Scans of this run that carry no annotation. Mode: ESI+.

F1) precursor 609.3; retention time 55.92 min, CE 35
    m/z (Th)       Height
       448.2         1000
       397.3          706
       577.3          193
       436.3          127
       195.1          110
       365.3          106
       368.2           86
       396.4           64
       236.2           63
       592.2           28
       395.2           27
       434.2           25
       591.3           23
       224.2           21

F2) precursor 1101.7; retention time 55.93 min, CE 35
    m/z (Th)       Height
       665.4         1000
      1083.5          301
       647.3          260
       485.3          190
      1043.5          168
       607.3          101
       891.4           94
       486.4           74
       339.1           66
       391.2           47
       892.3           47
       988.3           42
       504.4           36
       970.3           34
       632.4           34
       536.4           29
       598.5           25
      1073.6           25
       357.5           23
       514.4           22

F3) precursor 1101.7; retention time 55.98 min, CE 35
    m/z (Th)       Height
       665.3         1000
      1083.6          330
       647.4          319
      1043.4          189
       485.3          165
       607.4          100
       486.2           75
       988.5           57
       891.4           50
       339.0           48
       970.3           47
       745.4           46
       892.4           40
       391.3           32
       514.1           24
       356.8           23
       632.3           23
      1073.6           20

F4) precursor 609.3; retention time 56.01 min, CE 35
    m/z (Th)       Height
       448.2         1000
       397.3          752
       577.3          203
       436.2          139
       365.2          123
       195.1          122
       368.2           93
       396.4           67
       236.2           58
       224.2           27
       434.2           25
       395.3           25
       591.3           24
       592.3           23

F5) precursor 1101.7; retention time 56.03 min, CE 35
    m/z (Th)       Height
       665.3         1000
      1083.6          299
       647.3          257
      1043.5          201
       485.3          188
       607.3           80
       486.2           77
       891.5           66
       892.4           58
       514.3           58
       504.3           54
       339.3           50
       536.2           49
       875.4           40
       391.2           40
       632.3           36
       745.3           35
      1073.6           34
       859.4           30
       970.5           27
       598.3           26
       988.5           25
       834.5           23
       619.3           22
       372.4           22

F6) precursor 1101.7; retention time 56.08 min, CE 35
    m/z (Th)       Height
       665.4         1000
      1083.6          268
       647.3          234
      1043.4          224
       485.3          173
       891.5          104
       607.2           97
       892.4           84
       486.4           77
       970.3           60
       339.3           55
       664.8           53
       504.4           46
       834.4           45
       598.4           36
       745.4           32
       391.3           30
       988.4           30
       514.4           28
       632.5           26
       712.6           24
       637.3           24
       536.4           23
      1073.5           23
       859.6           21

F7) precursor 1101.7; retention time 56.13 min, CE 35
    m/z (Th)       Height
       665.3         1000
      1083.7          303
       647.3          264
      1043.5          222
       485.3          149
       607.3          114
       486.3           90
       892.4           73
       745.4           57
       891.3           55
       504.2           52
       632.4           49
       988.5           44
       970.4           44
       339.2           41
       598.4           37
       859.4           27
       637.3           25
       535.9           23
      1073.7           22
       372.3           20

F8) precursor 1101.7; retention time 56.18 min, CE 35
    m/z (Th)       Height
       665.3         1000
      1083.6          269
       647.4          237
      1043.5          196
       485.3          122
       607.3           88
       891.5           86
       339.1           66
       970.5           59
       892.4           58
       486.3           50
       391.3           41
       504.2           39
       632.3           37
       745.5           35
       988.5           32
      1073.5           31
       536.3           26
       598.4           22
       514.3           21

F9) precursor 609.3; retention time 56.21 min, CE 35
    m/z (Th)       Height
       448.2         1000
       397.3          729
       577.3          192
       436.2          131
       195.1          114
       365.2          109
       368.3           89
       396.4           61
       236.1           55
       592.2           31
       591.3           26
       395.3           23
       174.1           23
       434.3           23
       224.1           21

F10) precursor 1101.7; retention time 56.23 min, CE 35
    m/z (Th)       Height
       665.4         1000
       647.3          293
      1083.6          262
      1043.4          227
       485.4          175
       607.3          105
       892.4           69
       486.4           65
       891.4           65
       988.5           52
       339.3           44
       536.3           42
       632.3           38
      1073.6           36
       745.4           35
       504.3           33
       391.3           30
       372.3           27
       970.7           27
       833.8           26
       875.4           26
       422.4           26
       514.2           26
       859.3           26
       357.3           21
       637.5           20

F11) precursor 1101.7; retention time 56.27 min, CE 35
    m/z (Th)       Height
       665.4         1000
      1083.7          265
       647.3          228
       485.3          180
      1043.4          176
       892.4           77
       607.3           70
       891.3           68
       486.4           59
       339.1           48
       504.2           41
       745.3           38
       391.3           25
       598.3           25
       988.4           24
      1073.6           23
       535.5           22
       712.4           22
       514.3           22
       859.5           21
       970.5           21

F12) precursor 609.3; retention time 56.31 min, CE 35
    m/z (Th)       Height
       448.2         1000
       397.3          749
       577.3          197
       436.2          139
       195.1          117
       365.2          108
       368.2           93
       396.4           78
       236.2           55
       395.2           28
       592.3           26
       174.2           24
       591.3           22
       224.1           21

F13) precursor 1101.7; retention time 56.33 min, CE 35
    m/z (Th)       Height
       665.3         1000
      1083.6          314
       647.3          232
      1043.5          225
       485.3          166
       607.3          118
       339.3           86
       486.4           69
       970.4           61
       892.3           57
       891.4           55
       504.3           36
       391.4           35
       372.3           34
       514.2           33
       632.4           31
       745.3           27
       536.1           24
       859.4           23
       637.3           23
       988.5           21

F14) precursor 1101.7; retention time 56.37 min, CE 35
    m/z (Th)       Height
       665.3         1000
       647.4          297
      1083.6          289
      1043.5          228
       485.4          181
       607.3          110
       339.2           74
       486.3           72
       891.5           69
       632.4           65
       504.3           59
       970.5           53
       892.5           51
       745.2           43
       988.4           35
       514.4           33
       859.5           23
      1073.4           23
       372.3           21
       598.2           21
       834.5           21

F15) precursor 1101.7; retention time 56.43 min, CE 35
    m/z (Th)       Height
       665.3         1000
      1083.6          295
       647.4          269
       485.2          217
      1043.4          200
       607.3           95
       486.2           93
       892.4           77
       339.2           67
       970.5           63
       891.3           57
       504.3           45
       514.4           43
       745.5           40
       834.3           37
       988.4           36
       632.6           34
       357.2           27
       598.4           26
       619.5           25
       536.3           24
      1073.4           24
       875.1           21
       391.2           21

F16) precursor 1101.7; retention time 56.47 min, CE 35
    m/z (Th)       Height
       665.3         1000
       647.3          293
      1083.6          212
      1043.4          188
       485.2          175
       607.2           85
       486.2           82
       891.3           64
       504.3           62
       970.5           56
       339.1           51
       892.5           49
       514.2           42
       988.5           41
       632.4           40
       619.4           30
       745.5           29
       372.2           29
       859.5           26
      1073.7           26
       873.4           23
       598.4           22

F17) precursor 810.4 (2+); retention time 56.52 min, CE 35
    m/z (Th)       Height
       736.5         1000
       680.0          557
       788.1          194
      1164.5          190
       666.0          152
       722.4          129
      1165.6           87
      1221.6           87
      1065.5           81
       793.5           63
       727.8           60
       994.5           46
      1222.6           42
       723.0           40
       792.8           33
      1066.5           30
       308.2           26
       456.2           20

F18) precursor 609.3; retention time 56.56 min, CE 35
    m/z (Th)       Height
       448.2         1000
       397.2          776
       577.3          192
       436.2          135
       195.1          111
       365.2          100
       368.2           96
       236.2           60
       592.3           35
       348.3           30
       434.3           27
       224.1           25
       174.2           24
       366.3           21
       591.2           21

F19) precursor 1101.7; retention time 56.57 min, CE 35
    m/z (Th)       Height
       665.4         1000
      1083.6          270
       647.3          269
      1043.6          156
       485.3          119
       486.2           83
       891.4           67
       504.3           66
       892.4           64
       632.4           58
       607.2           57
       970.5           52
       339.2           48
       988.5           45
       514.1           44
       391.2           38
       745.3           31
       372.3           28
       598.3           27
      1073.6           25
       875.3           25
       874.2           21

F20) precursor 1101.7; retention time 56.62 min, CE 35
    m/z (Th)       Height
       665.3         1000
       647.3          248
      1083.6          217
       485.3          177
      1043.5          123
       607.3           98
       339.3           57
       486.2           48
       391.3           47
       892.5           47
       988.5           47
       891.4           44
       504.2           42
       514.3           35
       970.5           33
      1073.6           30
       632.2           28
       745.4           23
       598.3           22
      1042.9           22
       859.3           21

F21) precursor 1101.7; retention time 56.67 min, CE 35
    m/z (Th)       Height
       665.3         1000
      1083.7          323
       647.4          223
      1043.4          204
       485.3          170
       607.4          124
       486.3          103
       339.2           63
       970.5           55
       632.4           53
       891.4           49
       988.5           49
       892.4           47
       372.2           41
       598.3           41
       391.2           39
       504.3           35
       514.3           33
       536.3           33
       357.2           26
       637.4           26
       859.2           26
       874.6           21

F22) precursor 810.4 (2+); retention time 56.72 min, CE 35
    m/z (Th)       Height
       736.6         1000
       680.0          552
      1164.5          210
       788.1          192
       666.0          159
       722.6          144
      1221.6           86
      1065.5           83
      1165.6           77
       793.5           63
       994.4           54
       728.1           47
      1222.5           42
       792.8           32
       308.2           29
       727.4           27
      1066.6           26
       456.2           20

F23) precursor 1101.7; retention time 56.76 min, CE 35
    m/z (Th)       Height
       665.4         1000
       647.4          271
      1083.5          207
      1043.4          206
       485.3          138
       607.4          109
       891.4           57
       486.4           51
       391.2           47
       339.2           44
       632.4           43
       970.4           42
       892.4           39
       504.3           35
       859.4           35
       988.5           30
       372.3           29
       536.2           28
       745.4           28
       598.4           22
       834.3           21

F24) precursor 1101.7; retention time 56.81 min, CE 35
    m/z (Th)       Height
       665.4         1000
      1083.6          246
       647.3          233
      1043.5          198
       485.3          137
       607.3          113
       486.3           78
       891.5           64
       892.5           63
       339.2           57
       988.5           46
       504.3           45
       970.5           42
       514.4           30
       632.5           27

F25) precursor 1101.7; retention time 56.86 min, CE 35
    m/z (Th)       Height
       665.3         1000
       647.3          282
      1083.6          254
      1043.4          197
       485.3          124
       607.3           96
       486.2           67
       339.2           60
       892.5           55
       891.5           46
       632.4           45
       970.6           41
       504.3           41
       514.4           34
       391.2           34
       988.5           29
       372.2           28
       598.4           26
       745.2           26
       536.0           24
       637.4           23
      1073.4           23
       859.4           20

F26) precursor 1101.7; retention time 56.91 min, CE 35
    m/z (Th)       Height
       665.4         1000
      1083.6          272
       647.4          245
       485.3          185
      1043.5          142
       607.4          100
       892.4           99
       486.4           89
       339.3           50
       891.4           49
       504.3           46
       970.6           46
       598.4           37
       745.3           33
       514.2           31
       988.3           30
       632.4           29
       536.1           29
       834.3           26
       372.3           26
       391.2           25

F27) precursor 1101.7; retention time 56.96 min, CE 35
    m/z (Th)       Height
       665.4         1000
      1083.7          321
       647.4          311
       485.2          235
      1043.3          192
       607.3          110
       486.3           83
       891.6           80
       339.3           79
       892.4           68
       970.6           67
       536.4           49
       632.5           45
       988.4           40
       504.4           39
       391.3           39
       745.5           39
       514.3           38
      1073.7           36
       859.3           25
       372.3           24
       922.7           22
       438.1           21

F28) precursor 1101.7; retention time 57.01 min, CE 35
    m/z (Th)       Height
       665.3         1000
      1083.7          357
       647.3          326
       485.3          190
      1043.5          180
       607.3          115
       892.4           92
       970.5           77
       486.3           73
       891.4           57
       339.2           56
       504.2           56
       745.3           55
      1083.0           43
       514.2           34
       598.4           33
       619.4           32
      1073.6           31
       988.4           31
       834.5           29
       372.3           29

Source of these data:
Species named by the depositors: Jatropha curcas
MS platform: LTQ-FT (Thermo Fisher Scientific)
This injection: organism: Jatropha curcas; tissue: leaf; isolate: KDRI2022_MSR1_SSP003
Title: Jatropha curcas leaf metabolite analysis
Accession: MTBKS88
